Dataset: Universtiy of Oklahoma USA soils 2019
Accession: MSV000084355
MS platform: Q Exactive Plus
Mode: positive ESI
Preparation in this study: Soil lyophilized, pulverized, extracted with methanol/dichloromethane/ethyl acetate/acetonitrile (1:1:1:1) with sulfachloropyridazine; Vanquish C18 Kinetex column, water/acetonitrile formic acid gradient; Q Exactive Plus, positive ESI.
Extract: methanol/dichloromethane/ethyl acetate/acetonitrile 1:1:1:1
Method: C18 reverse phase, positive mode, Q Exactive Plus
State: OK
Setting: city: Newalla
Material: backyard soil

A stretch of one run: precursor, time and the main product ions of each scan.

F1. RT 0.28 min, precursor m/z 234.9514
> 52.9710 [1]
> 56.9655 [3]
> 57.0706 [11]
> 58.9611 [3]
> 70.9743 [1]
> 70.9777 [2]
> 84.9601 [7]
> 99.9877 [1]
> 102.9701 [1]
> 117.9978 [1]
> 158.9902 [1]
> 163.0273 [1]
> 174.9849 [2]
> 179.1066 [9]
> 189.0004 [2]
> 189.0433 [1]
> 193.9302 [2]
> 207.0532 [1]
> 210.9509 [1]
> 211.9380 [3]
> 211.9557 [1]
> 212.0170 [1]
> 216.9416 [1]
> 220.9411 [1]
> 234.9513 [100]

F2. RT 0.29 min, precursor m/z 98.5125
> 56.9655 [100]
> 72.9377 [5]
> 87.0045 [28]

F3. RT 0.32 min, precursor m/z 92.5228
> 60.9584 [100]
> 81.0148 [14]
> 90.0201 [8]

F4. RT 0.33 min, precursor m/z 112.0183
> 56.9655 [8]
> 70.9424 [11]
> 77.0134 [10]
> 88.0047 [6]
> 88.9528 [5]
> 89.0023 [100]
> 98.0076 [61]

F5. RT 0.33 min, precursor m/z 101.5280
> 56.9655 [100]
> 70.0132 [17]
> 79.0184 [55]
> 88.0236 [19]

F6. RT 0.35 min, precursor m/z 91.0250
> 56.9655 [100]
> 70.0132 [4]
> 79.0184 [15]
> 88.0235 [6]

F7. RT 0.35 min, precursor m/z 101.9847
> 56.9655 [100]
> 70.0131 [14]
> 79.0184 [49]
> 88.0236 [22]

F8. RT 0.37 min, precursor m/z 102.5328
> 56.9655 [100]
> 70.0131 [10]
> 79.0184 [40]
> 88.0236 [23]

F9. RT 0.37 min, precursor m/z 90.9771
> 56.9655 [100]
> 79.0184 [12]
> 88.0236 [7]

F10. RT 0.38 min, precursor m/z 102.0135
> 56.9655 [100]
> 70.0132 [14]
> 79.0184 [51]
> 88.0236 [22]

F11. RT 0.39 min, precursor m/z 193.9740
> 58.0658 [28]
> 107.0494 [19]
> 135.0441 [100]
> 174.9848 [4]
> 189.0004 [6]

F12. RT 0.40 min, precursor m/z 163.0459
> 80.9456 [6]
> 84.9602 [36]
> 102.9706 [6]
> 105.0339 [5]
> 116.9663 [8]
> 116.9973 [4]
> 122.0194 [6]
> 128.9507 [6]
> 135.0076 [5]
> 138.0340 [7]
> 139.9821 [12]
> 140.0298 [100]
> 163.0458 [39]

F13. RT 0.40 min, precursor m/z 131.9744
> 78.9975 [6]
> 80.9931 [4]
> 86.0969 [21]
> 97.0079 [13]
> 99.0036 [58]
> 122.0193 [100]

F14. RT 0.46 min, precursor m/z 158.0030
> 78.9976 [24]
> 84.9602 [11]
> 97.0080 [66]
> 106.9923 [58]
> 125.0027 [100]

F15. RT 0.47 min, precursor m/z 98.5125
> 56.9655 [100]
> 77.9993 [5]
> 87.0045 [33]

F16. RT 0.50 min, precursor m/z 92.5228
> 60.9584 [100]
> 72.0096 [5]
> 81.0149 [13]
> 90.0202 [7]

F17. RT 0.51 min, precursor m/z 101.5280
> 56.9655 [100]
> 70.0131 [16]
> 79.0184 [51]
> 88.0236 [18]

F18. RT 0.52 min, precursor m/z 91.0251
> 56.9655 [100]
> 70.0133 [4]
> 79.0184 [16]
> 88.0234 [5]

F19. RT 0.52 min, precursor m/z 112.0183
> 56.9655 [16]
> 68.0081 [6]
> 70.9424 [19]
> 77.0133 [18]
> 84.0815 [6]
> 86.0185 [7]
> 88.0049 [8]
> 88.9527 [6]
> 89.0023 [100]
> 98.0076 [58]
> 107.0127 [5]

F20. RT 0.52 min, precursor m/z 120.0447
> 56.9655 [5]
> 58.0657 [4]
> 60.9582 [5]
> 60.9871 [8]
> 74.0604 [5]
> 78.9313 [5]
> 78.9977 [22]
> 96.9415 [5]
> 97.0080 [100]
> 102.0136 [5]
> 102.0917 [57]
> 103.0548 [4]
> 120.0445 [20]

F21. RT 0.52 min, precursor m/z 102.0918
> 56.9655 [100]
> 70.0132 [15]
> 79.0184 [48]
> 88.0236 [22]

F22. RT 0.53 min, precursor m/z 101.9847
> 56.9655 [100]
> 70.0132 [15]
> 79.0184 [49]
> 88.0236 [22]

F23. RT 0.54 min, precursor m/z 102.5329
> 56.9655 [100]
> 70.0132 [12]
> 79.0184 [43]
> 88.0236 [21]

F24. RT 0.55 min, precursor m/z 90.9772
> 56.9655 [100]
> 70.0132 [5]
> 79.0184 [13]
> 88.0236 [6]

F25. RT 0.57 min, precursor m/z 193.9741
> 58.0658 [25]
> 107.0494 [20]
> 124.0151 [15]
> 135.0441 [100]
> 152.0461 [8]

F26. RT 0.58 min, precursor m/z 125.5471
> 56.9655 [12]
> 84.9602 [100]
> 98.9757 [37]
> 102.9706 [11]
> 116.9860 [20]

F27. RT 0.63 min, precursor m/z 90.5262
> 56.9655 [36]
> 61.0291 [100]
> 62.0325 [99]
> 63.0333 [24]
> 79.0185 [5]

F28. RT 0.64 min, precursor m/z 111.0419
> 56.9655 [13]
> 77.0135 [5]
> 88.0047 [100]
> 97.0098 [68]

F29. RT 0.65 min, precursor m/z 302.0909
> 84.9601 [100]
> 102.9705 [15]
> 173.0121 [6]
> 191.0225 [46]
> 209.0327 [6]
> 278.8969 [5]

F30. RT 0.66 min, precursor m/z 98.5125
> 56.9655 [100]
> 72.9375 [4]
> 87.0045 [33]

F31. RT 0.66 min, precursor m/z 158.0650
> 56.9655 [13]
> 61.0291 [4]
> 98.9756 [100]
> 116.9860 [97]
> 134.9964 [63]
> 140.0018 [4]
> 153.0070 [5]

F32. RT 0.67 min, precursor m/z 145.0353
> 56.9655 [71]
> 78.9976 [7]
> 84.9601 [12]
> 97.0079 [14]
> 121.9661 [5]
> 122.0193 [100]

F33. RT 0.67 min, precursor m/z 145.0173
> 56.9655 [68]
> 78.9975 [6]
> 84.9601 [11]
> 97.0079 [14]
> 122.0193 [100]

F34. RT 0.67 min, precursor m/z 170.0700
> 56.9655 [13]
> 61.0291 [8]
> 84.9601 [19]
> 98.9756 [100]
> 116.9860 [79]
> 119.0190 [7]
> 134.9964 [45]
> 140.0017 [6]
> 158.0123 [9]

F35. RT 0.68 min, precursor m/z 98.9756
> 56.9655 [100]
> 71.9525 [11]
> 72.9376 [9]
> 77.9993 [8]
> 87.0045 [47]
> 88.0046 [21]
> 90.9480 [5]
> 96.0097 [7]
> 97.0099 [10]
> 98.9756 [38]

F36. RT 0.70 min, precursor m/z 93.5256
> 56.9656 [4]
> 62.0245 [6]
> 71.0296 [100]
> 80.0348 [15]

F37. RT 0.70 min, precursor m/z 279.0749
> 84.9601 [100]
> 102.9690 [23]
> 120.9792 [17]
> 138.9892 [10]
> 149.0234 [18]
> 173.0124 [5]
> 191.0225 [43]
> 208.9547 [16]
> 209.0310 [18]

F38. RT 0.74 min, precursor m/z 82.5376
> 56.0502 [5]
> 56.9655 [24]
> 62.0245 [5]
> 71.0296 [100]
> 80.0349 [16]

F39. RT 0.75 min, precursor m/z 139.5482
> 56.9655 [21]
> 74.0970 [13]
> 98.9757 [100]
> 116.9860 [77]
> 134.9964 [33]

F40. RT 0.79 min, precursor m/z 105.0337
> 56.9655 [63]
> 97.9917 [7]
> 98.9756 [100]
